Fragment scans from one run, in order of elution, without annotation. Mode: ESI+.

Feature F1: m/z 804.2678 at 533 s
mz	136.9721	167.0321	211.0016	223.0458	281.0338	284.8024	285.0241	286.0287	299.0483	355.0590	357.0565	359.0465	360.0470	361.0442	362.0545	371.0946	429.0829	467.0976	468.0926	469.0938	470.0959	541.1180	542.1183	543.1181	544.1163	545.1111	615.1367	616.1398
Height	6.06	4.63	8.49	8.26	7.40	6.06	15.09	4.60	16.24	26.64	5.23	52.93	16.72	6.83	4.88	12.93	7.66	81.79	18.80	24.54	7.15	100.00	45.19	35.01	8.97	4.53	4.31	6.35

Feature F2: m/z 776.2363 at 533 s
mz	73.0097	149.0202	167.0321	223.0450	224.0480	225.0294	226.0264	266.9864	281.0366	284.9942	285.9967	297.0693	299.0503	300.0500	341.0076	355.0606	356.0593	357.0583	359.0193	360.0193	361.0171	371.0929	372.0927	373.0832	429.0815	430.0816	431.0809	445.1120
Height	8.36	9.40	9.02	32.08	7.10	10.17	5.29	7.93	11.40	28.27	5.38	11.09	47.61	12.49	12.96	100.00	35.21	25.34	35.86	13.18	8.09	27.12	10.06	5.82	21.41	7.96	5.49	7.23

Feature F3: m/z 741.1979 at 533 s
mz	73.0112	147.0388	149.0198	167.0327	221.0652	225.0238	239.0775	281.0375	282.0364	283.0374	284.9990	285.9950	299.0500	300.0490	301.0490	341.0100	342.0048	344.9680	345.9653	355.0622	356.0619	359.0199	360.0176	361.0135	415.0297	416.0286	417.0291	429.0811
Height	9.85	10.13	23.18	26.66	13.79	18.90	25.54	42.58	9.80	6.11	10.44	7.54	100.00	27.34	15.12	16.31	7.86	16.02	7.51	17.83	8.64	47.51	21.68	9.31	24.88	11.18	6.52	8.33

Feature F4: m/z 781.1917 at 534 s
mz	73.0129	164.8961	167.0324	184.8698	223.0437	224.0470	225.0252	281.0370	284.7998	285.0040	298.0708	299.0517	300.0479	301.0480	302.8146	341.0063	342.7619	352.7977	355.0580	356.0660	357.0569	359.0195	360.0227	361.0174	371.0942	373.0887	431.0853	781.1916
Height	1.32	1.83	1.42	1.72	2.92	1.52	0.82	1.56	1.22	0.94	1.10	2.76	3.03	2.58	1.04	0.94	1.24	1.07	4.23	2.88	4.30	2.70	2.50	2.16	1.34	2.99	0.99	100.00

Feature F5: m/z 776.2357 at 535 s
mz	149.0198	158.9414	167.0306	216.9073	223.0469	262.8690	266.9844	281.0381	282.0394	284.8032	284.9961	297.0693	299.0516	300.0484	341.0093	355.0599	356.0614	357.0582	359.0190	360.0193	371.0916	372.0930	373.0865	415.0340	429.0831	430.0840	445.1151	446.1175
Height	6.18	6.88	10.78	6.49	27.76	9.25	12.10	7.93	9.16	6.79	22.92	13.15	31.74	8.86	9.82	100.00	37.01	19.12	41.60	17.71	35.30	13.89	9.12	6.45	23.94	11.61	7.37	6.84

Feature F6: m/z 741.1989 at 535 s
mz	73.0090	149.0181	167.0324	184.8671	207.0130	216.9055	221.0655	225.0253	226.0255	239.0776	266.9843	281.0385	284.7995	284.9950	299.0498	300.0548	301.0489	341.0083	344.9625	352.7925	355.0628	359.0189	360.0231	361.0146	415.0306	416.0307	429.0822	739.5430
Height	8.49	24.35	42.26	14.15	9.94	7.97	14.69	23.44	12.84	38.26	9.41	21.07	10.33	13.37	100.00	23.77	15.34	18.10	16.46	8.62	16.72	58.79	8.49	9.22	22.18	9.48	13.29	7.31

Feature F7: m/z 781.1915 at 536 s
mz	90.9415	142.9110	164.8978	168.0345	223.0452	224.0454	225.0372	284.7986	284.9947	285.7978	299.0549	300.0488	301.0448	341.0075	342.7619	352.7895	355.0635	356.0580	357.0564	359.0177	360.0208	361.0200	371.0916	372.0922	373.0891	431.0785	779.5285	781.1913
Height	1.59	1.78	4.35	1.52	2.69	1.47	1.55	2.02	2.02	1.69	1.95	2.25	1.87	1.41	2.96	1.95	4.66	2.73	4.70	2.34	2.94	2.87	2.39	1.78	3.47	1.70	1.82	100.00

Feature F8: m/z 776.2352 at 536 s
mz	164.8962	167.0312	223.0464	225.0213	226.9364	239.0771	262.8725	281.0419	282.0363	284.7986	284.9982	285.9969	297.0695	299.0496	300.0504	341.0110	342.7692	355.0561	356.0590	357.0624	359.0200	360.0182	371.0904	373.0860	429.0820	430.0846	437.1932	445.1194
Height	16.38	14.84	56.64	28.78	18.58	13.55	22.33	14.97	15.22	18.07	18.84	22.84	31.23	67.09	21.29	21.29	14.32	100.00	68.41	32.64	58.98	20.00	61.82	31.86	42.85	34.33	17.42	17.29

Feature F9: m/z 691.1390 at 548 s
mz	107.9355	184.8661	190.8809	191.8811	204.0458	216.9052	223.0491	224.0447	225.0344	226.9347	284.8015	285.7997	286.8181	293.1221	302.8163	342.7615	352.7968	355.0589	356.0666	357.0538	537.2842	689.4990	691.1399
Height	2.99	1.72	8.72	2.10	1.84	1.58	2.57	3.20	2.57	3.39	7.04	2.38	1.55	1.72	1.81	2.83	3.16	2.97	2.19	3.16	2.21	2.40	100.00

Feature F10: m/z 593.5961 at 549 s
mz	158.9380	184.8679	282.2606	309.3133	310.2979	311.3020	327.3262	328.3311
Height	4.26	10.21	4.29	17.35	100.00	26.71	29.49	6.93

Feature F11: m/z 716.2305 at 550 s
mz	167.0316	223.0459	225.0257	237.0627	238.0633	239.0651	266.9830	281.0356	284.9966	285.9955	286.9927	297.0686	299.0487	300.0474	301.0506	341.0105	355.0598	356.0627	357.0580	359.0195	360.0177	361.0153	371.0917	372.0920	373.0757	429.0825	430.0822	431.0810
Height	9.77	29.69	16.92	100.00	16.52	9.26	10.05	20.32	32.25	9.81	8.11	8.14	48.63	13.79	8.51	14.33	99.71	29.66	20.91	58.89	14.10	9.64	22.20	12.16	17.26	27.10	15.80	9.19

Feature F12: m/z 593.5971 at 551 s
mz	284.8020	309.3152	310.2983	311.3020	327.3252	328.3264	338.3307	593.5969
Height	3.04	20.41	100.00	23.40	25.02	3.90	3.95	4.97

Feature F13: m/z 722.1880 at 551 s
mz	90.9437	158.9401	184.8675	216.9038	237.0653	238.0616	282.0388	284.8015	285.9885	301.0378	315.0962	342.7711	357.0570	358.0550	359.0611	361.0139	375.0807	432.0788	552.3418	557.1771	685.4479	722.1923
Height	25.72	20.68	18.08	22.95	26.20	17.09	13.51	32.08	10.90	14.98	13.51	12.69	25.24	16.76	14.98	20.35	10.74	16.61	16.44	12.05	12.37	100.00

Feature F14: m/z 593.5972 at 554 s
mz	90.9427	184.8668	190.8822	282.2656	309.3151	310.2994	311.3014	327.3257	328.3268
Height	3.66	4.13	3.36	3.02	16.97	100.00	19.29	25.17	4.43

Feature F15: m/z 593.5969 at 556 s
mz	158.9409	309.3136	310.2989	311.3010	327.3268	328.3268	593.5955
Height	3.05	24.00	100.00	26.83	30.88	9.16	4.07

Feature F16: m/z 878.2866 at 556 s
mz	223.0420	284.7996	285.0299	299.0492	341.0116	355.0617	356.0608	359.0474	360.0477	361.0406	371.0905	429.0824	433.0693	434.0718	435.0756	436.0646	446.1129	467.0993	468.0994	469.0935	541.1190	542.1181	543.1158	544.1185	545.1219	615.1392	616.1460	617.1396
Height	4.52	5.71	5.75	6.05	5.02	7.24	6.51	28.47	15.28	5.12	9.83	4.45	30.76	9.87	5.75	3.82	3.42	45.70	14.12	10.30	100.00	50.98	35.52	17.35	4.49	9.44	3.95	4.68

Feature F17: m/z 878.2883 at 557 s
mz	136.9724	167.0306	223.0466	285.0235	299.0461	355.0608	356.0601	357.0596	359.0483	360.0483	361.0471	371.0905	429.0828	433.0708	434.0719	435.0687	467.0969	468.0994	469.0996	470.0976	541.1176	542.1193	543.1177	544.1171	545.1099	615.1382	616.1342	617.1382
Height	3.89	4.01	5.05	3.70	4.50	19.32	9.01	5.47	33.89	11.37	7.53	6.73	4.88	32.32	11.68	9.17	37.67	13.49	5.90	3.94	100.00	52.98	37.21	11.20	3.67	12.71	6.29	8.58

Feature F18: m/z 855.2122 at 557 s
mz	167.0326	223.0461	225.0279	281.0356	284.9960	285.9970	286.9949	297.0685	299.0488	300.0497	301.0488	355.0598	356.0616	357.0584	358.0601	359.0196	360.0188	361.0168	371.0927	372.0933	373.0903	374.0884	429.0810	430.0842	431.0817	446.1132	447.1134	855.2109
Height	2.12	6.82	2.45	2.41	5.59	2.87	2.69	2.89	9.22	5.86	5.34	23.85	18.07	18.47	4.41	9.17	3.96	6.29	7.75	6.41	6.48	3.19	4.01	4.97	5.16	2.17	3.81	100.00

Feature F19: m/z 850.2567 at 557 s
mz	167.0325	223.0454	224.0469	225.0263	266.9842	281.0369	284.9960	297.0700	299.0493	300.0498	301.0461	341.0066	355.0604	356.0606	357.0597	358.0595	359.0192	360.0199	361.0182	371.0923	372.0932	373.0841	415.0300	429.0822	430.0828	431.0807	445.1161	446.1145
Height	5.37	19.87	4.06	6.82	5.09	10.86	14.43	7.98	30.22	7.91	4.00	9.81	100.00	33.62	18.42	4.21	28.12	8.26	5.43	36.01	12.85	6.77	4.46	23.82	10.11	6.65	10.63	5.19

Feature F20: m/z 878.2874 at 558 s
mz	136.9748	211.0010	285.0242	299.0499	355.0605	356.0610	357.0610	359.0479	360.0483	361.0450	371.0913	433.0699	434.0720	435.0692	467.0973	468.0974	469.0961	470.0965	541.1183	542.1187	543.1168	544.1183	545.1179	615.1400	616.1409	617.1358
Height	3.31	3.98	5.22	5.21	16.32	5.96	3.30	35.35	9.24	6.39	4.39	29.05	12.78	6.70	38.62	15.34	7.98	3.48	100.00	50.34	34.62	11.41	3.56	14.27	6.43	4.70

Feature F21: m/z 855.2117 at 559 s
mz	223.0455	224.0463	225.0373	281.0384	284.9966	285.9979	286.9940	297.0691	299.0498	300.0500	301.0476	341.0079	355.0604	356.0609	357.0590	358.0578	359.0194	360.0196	361.0176	371.0923	372.0921	373.0896	429.0824	430.0829	431.0807	445.1143	447.1136	855.2114
Height	7.51	2.69	2.53	3.67	5.93	2.70	2.50	2.47	11.03	5.30	5.15	3.08	27.54	18.91	21.15	6.32	9.62	6.33	6.21	8.47	6.30	8.90	4.48	5.48	5.90	2.65	3.02	100.00

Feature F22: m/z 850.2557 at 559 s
mz	149.0200	167.0323	223.0456	224.0458	225.0260	239.0780	266.9849	281.0374	284.9971	297.0694	299.0493	300.0502	301.0470	341.0074	355.0606	356.0614	357.0593	359.0196	360.0205	361.0178	371.0929	372.0928	373.0846	415.0290	429.0832	430.0842	431.0813	445.1151
Height	4.89	5.35	20.28	4.41	7.42	4.28	4.86	10.51	15.45	9.00	33.11	8.95	4.36	11.11	100.00	32.69	18.55	30.32	9.14	6.40	35.96	12.27	8.40	5.09	23.29	10.25	6.87	10.15

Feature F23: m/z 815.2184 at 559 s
mz	147.0400	149.0196	167.0319	221.0670	225.0251	239.0773	240.0785	241.0761	266.9843	281.0370	282.0400	284.9962	285.9948	299.0492	300.0498	301.0489	341.0082	344.9668	355.0603	356.0614	357.0594	359.0190	360.0186	400.9775	415.0305	416.0308	418.9887	429.0836
Height	7.55	20.97	16.20	20.64	16.39	38.92	7.20	4.85	8.17	21.53	5.14	27.22	6.19	52.15	13.82	8.72	7.95	9.74	100.00	34.99	15.84	31.42	10.08	4.87	19.52	5.92	6.35	4.85

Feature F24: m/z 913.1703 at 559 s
mz	855.2109	856.2109	857.2123	858.2098	859.2133
Height	100.00	79.69	64.45	27.95	10.81

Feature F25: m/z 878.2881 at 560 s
mz	136.9766	211.0020	285.0252	299.0484	341.0125	355.0612	356.0612	357.0565	359.0486	360.0497	361.0439	371.0933	429.0792	433.0692	434.0703	435.0666	467.0965	468.0984	469.0962	541.1194	542.1196	543.1169	544.1225	545.1171	615.1409	616.1343	617.1428
Height	4.05	5.36	4.58	7.62	3.27	13.82	7.88	3.38	25.93	10.49	4.15	3.93	3.22	24.72	7.93	5.16	37.70	15.09	8.11	100.00	45.80	30.64	7.42	4.75	8.80	7.48	5.47

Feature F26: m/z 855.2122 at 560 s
mz	167.0322	223.0449	225.0286	282.0368	284.9954	285.9945	286.9967	297.0694	299.0494	300.0505	301.0482	341.0097	355.0603	356.0605	357.0589	358.0605	359.0199	360.0179	361.0179	371.0926	372.0949	373.0914	374.0908	429.0809	430.0807	431.0814	447.1120	855.2109
Height	2.27	5.96	2.08	3.04	7.09	2.93	3.19	2.53	9.80	3.30	4.88	3.19	23.61	17.19	15.42	4.76	7.84	5.50	7.09	6.01	3.55	5.37	3.48	3.46	3.54	3.71	2.53	100.00

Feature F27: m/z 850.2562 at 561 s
mz	149.0202	167.0321	223.0457	225.0261	239.0796	266.9848	281.0362	284.9964	285.9968	297.0688	298.0739	299.0490	300.0520	341.0085	342.0080	355.0597	356.0610	357.0609	359.0199	360.0199	361.0154	371.0933	372.0951	373.0847	429.0842	430.0817	445.1165	446.1145
Height	5.19	4.01	14.42	5.59	5.78	4.19	8.75	17.13	4.32	7.41	5.29	29.22	8.17	8.03	5.00	100.00	31.03	16.76	24.76	9.31	6.46	33.62	9.57	8.81	27.93	8.72	8.17	4.35

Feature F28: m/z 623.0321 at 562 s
mz	289.9286	331.9422	351.9508	393.9641	413.9680	415.9651	455.9829	457.9763	475.9880	477.9842	478.9817	540.0045	541.0083	558.0130	623.0321
Height	6.02	10.42	5.16	18.68	13.77	9.12	17.35	6.98	14.48	28.19	4.48	89.64	8.95	27.66	100.00

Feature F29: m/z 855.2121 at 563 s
mz	147.0393	149.0179	190.8791	223.0459	224.0466	225.0284	283.0375	284.9932	286.9955	298.0687	299.0497	301.0478	343.0059	355.0595	356.0623	357.0589	358.0611	359.0186	360.0226	361.0217	371.0922	372.0962	373.0886	429.0776	430.0852	431.0816	445.1124	855.2123
Height	2.68	4.27	4.40	7.28	3.12	3.74	2.96	4.86	3.30	2.50	7.41	4.67	4.56	22.29	15.94	12.43	3.60	6.66	7.32	3.52	3.38	3.38	4.42	6.61	5.53	5.68	3.49	100.00

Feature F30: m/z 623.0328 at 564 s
mz	216.9035	269.9214	287.9326	289.9298	331.9417	351.9505	373.9606	393.9623	395.9548	413.9706	415.9644	455.9779	457.9794	475.9901	477.9847	540.0037	541.0108	558.0184	559.0251	623.0333
Height	4.95	5.34	4.89	5.46	9.29	6.13	4.53	16.23	4.22	13.30	12.58	16.03	5.10	18.49	33.97	85.27	8.79	27.64	5.37	100.00

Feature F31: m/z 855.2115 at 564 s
mz	158.9387	190.8802	216.8995	223.0477	225.0425	226.9352	280.8785	284.9985	285.9996	297.0652	299.0517	300.0443	301.0484	355.0614	356.0625	357.0616	358.0525	359.0187	360.0190	372.0924	373.0923	374.0847	429.0809	431.0751	852.5962	853.5909	855.2111
Height	4.90	5.26	9.35	11.35	3.83	10.02	3.42	5.47	4.65	3.37	7.36	5.01	6.59	22.89	24.17	23.14	5.26	7.15	6.08	5.26	5.83	6.18	4.90	10.38	3.52	4.90	100.00

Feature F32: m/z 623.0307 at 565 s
mz	269.9199	289.9301	331.9429	351.9521	393.9617	413.9691	415.9664	455.9839	457.9753	475.9886	477.9828	478.9834	540.0040	541.0074	558.0132	623.0316
Height	3.37	5.39	10.65	4.86	16.28	12.37	11.28	10.92	4.31	13.58	27.85	4.85	79.89	8.40	23.02	100.00

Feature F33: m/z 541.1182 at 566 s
mz	90.9439	149.0193	151.0201	167.0280	204.0416	206.8793	221.0635	223.0469	226.9401	239.0753	257.2565	264.2477	266.2559	281.0362	282.0316	282.2639	283.0389	283.2632	284.0411	299.0471	300.0490	301.0451	302.0505	303.0396	346.9622	361.0275	417.0285	541.1176
Height	1.25	3.48	1.94	1.22	1.01	1.32	1.12	1.74	1.15	1.09	1.29	1.11	1.03	2.37	1.06	2.58	2.61	2.66	1.37	2.52	5.52	8.11	1.57	1.06	2.55	1.40	1.63	100.00

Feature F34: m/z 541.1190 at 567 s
mz	82.9123	90.9436	140.9460	147.0405	149.0198	158.9383	167.0357	168.0325	169.0286	223.0462	239.0773	241.0765	281.0379	282.0385	282.2646	283.0346	283.2666	284.0353	299.0486	300.0496	301.0467	302.0463	361.0281	417.0336	418.0244	419.0237	499.2729	541.1185
Height	0.94	1.03	0.94	2.35	2.72	0.96	2.16	0.95	1.16	1.02	1.19	0.98	2.39	1.67	1.27	0.93	1.15	1.29	3.64	2.33	8.20	2.23	0.92	2.90	2.64	0.99	1.19	100.00

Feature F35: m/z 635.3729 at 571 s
mz	80.9153	142.9122	208.8813	216.9047	226.9337	327.3279	555.4032	633.1514	633.4142	635.3734
Height	1.09	1.21	1.34	1.27	2.69	1.34	2.20	10.93	1.48	100.00

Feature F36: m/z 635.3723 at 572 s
mz	107.9371	142.9126	200.9307	226.9329	233.0633	310.3051	476.6831	555.4044	556.4233	633.1525	633.4344	635.3718
Height	0.89	1.20	1.34	1.95	0.79	1.03	0.64	2.94	1.04	5.81	1.01	100.00

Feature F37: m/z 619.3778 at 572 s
mz	125.9665	142.9125	144.9086	287.9318	289.9337	291.9271	292.9112	311.9341	331.9435	332.9258	333.9368	351.9501	354.9277	393.9633	395.9582	411.9723	413.9697	415.9689	455.9849	457.9748	475.9916	477.9844	478.9810	540.0059	541.0100	558.0118	616.5869	619.3785
Height	3.94	100.00	4.65	4.29	7.57	3.94	3.37	4.20	6.38	3.63	4.51	8.71	5.79	17.52	4.29	3.66	14.43	11.08	22.45	4.10	18.91	30.91	4.13	99.41	7.12	32.23	11.25	14.05

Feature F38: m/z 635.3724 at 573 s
mz	90.9418	158.9418	219.0290	310.2977	424.7421	555.4054	556.4169	633.1482	633.4262	633.5289	635.3726
Height	1.11	2.84	0.92	1.52	0.80	2.89	1.21	6.04	1.15	0.84	100.00

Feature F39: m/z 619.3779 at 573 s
mz	142.9130	144.9082	287.9356	292.9062	331.9435	351.9534	353.9472	371.9632	393.9625	413.9669	415.9684	455.9824	475.9899	477.9839	521.4284	540.0051	558.0172	616.5833	619.3780
Height	100.00	5.68	3.34	3.09	6.38	5.06	3.74	3.25	12.93	6.33	10.32	7.53	17.15	18.48	3.47	51.81	15.67	6.20	11.83

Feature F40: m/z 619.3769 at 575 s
mz	125.9648	142.9125	144.9097	160.9232	289.9303	331.9422	351.9479	393.9598	413.9713	415.9666	455.9796	457.9741	475.9906	477.9841	540.0029	541.0036	558.0140	616.5899	619.3774
Height	3.29	100.00	4.50	4.93	3.84	5.07	4.70	12.60	8.59	6.82	8.92	4.43	11.93	16.30	54.30	3.53	16.35	4.13	18.43

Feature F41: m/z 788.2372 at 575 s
mz	90.9436	142.9126	144.9076	218.8973	223.0484	226.9341	237.0629	267.9896	284.9967	286.0007	299.0462	355.0631	356.0599	429.0821	619.3772	620.3783	623.3718	624.3723	625.3760	637.4070	649.3872	650.3812	651.3952	652.3982	653.3359	654.3474	655.3290	723.4208
Height	4.41	100.00	5.15	4.20	5.58	5.20	5.63	4.35	10.03	4.09	16.36	21.72	4.57	7.22	39.58	16.25	58.45	10.30	6.37	6.37	10.73	5.15	4.46	4.62	22.14	9.03	6.90	5.15

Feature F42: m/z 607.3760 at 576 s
mz	113.0336	142.9126	158.9405	167.0308	200.9323	216.9044	310.2969	485.1136	604.4206	605.4146	607.3770
Height	2.50	46.02	7.57	2.72	3.56	5.58	2.83	2.46	4.48	6.73	100.00

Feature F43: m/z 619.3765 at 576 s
mz	142.9124	144.9096	289.9292	331.9431	393.9605	395.9577	413.9681	415.9666	455.9863	457.9792	475.9858	477.9846	521.4293	540.0033	541.0116	558.0178	616.5857	619.3757
Height	100.00	4.09	4.53	8.04	10.55	3.13	7.78	8.47	9.69	4.31	10.70	17.35	4.42	41.50	4.07	14.28	3.24	16.98

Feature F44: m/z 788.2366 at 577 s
mz	142.9133	158.9374	160.9248	216.9042	223.0486	226.9348	237.0625	239.0802	281.0389	299.0454	355.0604	356.0548	359.0200	360.0178	361.0164	371.0946	429.0800	607.3734	619.3778	620.3832	623.3724	624.3760	625.3711	637.3916	650.3954	653.3381	655.3414	723.4200
Height	81.15	6.56	8.01	5.72	6.98	10.17	22.91	6.14	6.70	16.31	40.41	12.70	14.99	6.47	8.06	15.65	8.48	7.82	44.09	18.60	100.00	42.55	12.89	6.05	5.91	18.65	9.28	6.56

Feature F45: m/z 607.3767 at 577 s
mz	90.9447	142.9131	216.9017	282.2650	310.3020	378.1695	605.4035	607.3734
Height	2.80	38.96	3.13	3.49	2.84	3.53	6.51	100.00

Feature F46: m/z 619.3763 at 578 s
mz	142.9125	144.9091	160.9260	331.9493	351.9494	393.9613	413.9703	415.9635	455.9813	457.9715	475.9861	477.9872	521.4327	540.0020	558.0142	619.3754
Height	100.00	3.74	7.65	3.18	3.92	5.23	5.45	6.67	8.01	3.49	10.52	14.25	5.37	41.14	15.03	13.37

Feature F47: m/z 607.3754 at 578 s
mz	142.9135	160.9221	184.8672	226.9345	282.2705	284.8074	310.2989	327.3258	336.9712	346.7832	355.0607	367.3641	437.1843	604.4069	605.4108	607.3755
Height	29.30	2.43	2.61	4.00	4.00	2.19	6.46	2.40	2.11	2.05	2.46	2.05	5.75	2.34	3.32	100.00

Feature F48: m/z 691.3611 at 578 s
mz	142.9123	144.9101	216.9045	226.9306	607.3766	608.3747	620.3865	621.3733	623.3705	624.3748	625.3898	626.3732	637.3841	653.3387	689.3853
Height	30.22	5.44	5.18	3.36	7.83	4.70	13.40	4.46	100.00	41.82	7.29	4.18	7.65	5.62	3.21

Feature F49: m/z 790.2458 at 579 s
mz	142.9125	149.0193	223.0450	225.0238	237.0620	238.0656	281.0370	284.9990	297.0686	299.0497	300.0515	341.0067	355.0609	356.0610	357.0568	359.0236	360.0232	371.0901	372.0936	415.0318	429.0818	619.3762	620.3788	623.3701	624.3771	653.3396	654.3386	655.3452
Height	61.87	12.90	13.50	8.82	69.63	17.02	13.60	20.95	10.23	45.97	15.11	9.42	100.00	33.96	13.00	38.67	14.31	20.67	11.63	8.82	20.74	23.38	15.92	51.90	19.65	25.63	11.81	13.71

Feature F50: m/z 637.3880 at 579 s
mz	90.9457	142.9120	184.8654	200.9339	211.0138	226.9294	321.1203	327.3228	499.4214	605.3714	634.1593	634.9926	635.1451	635.3702	635.5637	637.3887
Height	3.79	13.57	3.01	3.42	3.54	3.01	2.11	4.91	2.05	4.63	6.90	2.17	10.22	5.47	2.70	100.00

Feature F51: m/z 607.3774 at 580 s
mz	90.9427	102.9785	125.9107	142.9129	156.9620	190.8819	200.9318	281.2806	310.2932	355.0690	437.1960	565.5669	604.4025	604.6058	605.3999	607.3760
Height	3.41	2.72	3.72	57.86	2.16	2.07	5.29	2.28	2.32	2.10	3.22	3.88	2.91	3.04	5.51	100.00

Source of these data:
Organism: Rivulariaceae (cyanobacteria)
Mass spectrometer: maXis
Study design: Extracts and solid-phase extraction (SPE) fractions of cyanobacteria (Rivulariaceae) were analysed by LC-MS/MS for molecular networking. The runs include crude extracts, SPE fractions, methanol blanks and QC samples; no treatment comparison is designed.
Method: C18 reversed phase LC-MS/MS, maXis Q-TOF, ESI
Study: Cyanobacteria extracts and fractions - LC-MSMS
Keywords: Rivulariaceae, Cyanobacteria
MassIVE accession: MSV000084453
